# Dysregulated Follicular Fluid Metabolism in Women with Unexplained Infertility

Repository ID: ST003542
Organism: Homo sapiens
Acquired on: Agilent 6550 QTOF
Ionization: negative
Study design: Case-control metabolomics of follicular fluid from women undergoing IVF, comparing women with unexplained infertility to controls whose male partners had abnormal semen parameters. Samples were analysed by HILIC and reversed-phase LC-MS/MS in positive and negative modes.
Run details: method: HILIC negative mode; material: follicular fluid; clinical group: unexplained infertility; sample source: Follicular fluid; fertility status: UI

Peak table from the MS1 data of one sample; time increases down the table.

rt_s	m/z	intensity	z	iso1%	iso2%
49	890.827	2.7e3	-	-	-
49	924.818	2.6e3	-	-	-
49	931.807	2.5e3	-	-	-
49	674.857	2.2e3	-	-	-
49	863.817	1.9e3	-	-	-
49	878.823	1.8e3	-	-	-
54	688.996	2.1e3	-	-	-
57	305.079	3.1e5	1	9	-
57	497.172	6.1e4	-	-	-
57	499.012	7.2e3	-	-	-
60	237.091	8.3e5	1	9	4
60	405.142	4.5e4	-	-	-
60	295.049	2.8e4	-	-	-
60	198.073	1.8e4	-	-	-
60	349.024	1.3e4	-	-	-
60	184.058	1.3e4	-	-	-
60	186.037	1.1e4	-	-	-
60	297.045	1.0e4	-	-	-
60	541.116	9.3e3	-	-	-
60	363.038	4.2e3	-	-	-
65	145.062	5.0e5	1	6	-
65	118.050	6.0e4	-	-	-
65	213.049	6.0e4	-	-	-
65	127.051	6.0e4	-	-	-
65	130.087	4.8e4	-	-	-
65	313.112	4.7e4	-	-	-
65	116.071	3.6e4	-	-	-
65	325.125	3.5e4	-	-	-
65	104.035	2.6e4	-	-	-
65	128.035	2.4e4	-	-	-
65	417.154	2.4e4	-	-	-
65	131.045	1.7e4	-	-	-
65	114.054	9.8e3	-	-	-
65	281.036	9.5e3	-	-	-
65	176.009	3.8e3	-	-	-
65	174.088	3.1e3	-	-	-
65	199.034	3.0e3	-	-	-
68	215.032	1.7e5	1	6	32
68	164.071	5.1e4	-	-	-
68	179.055	4.2e4	-	-	-
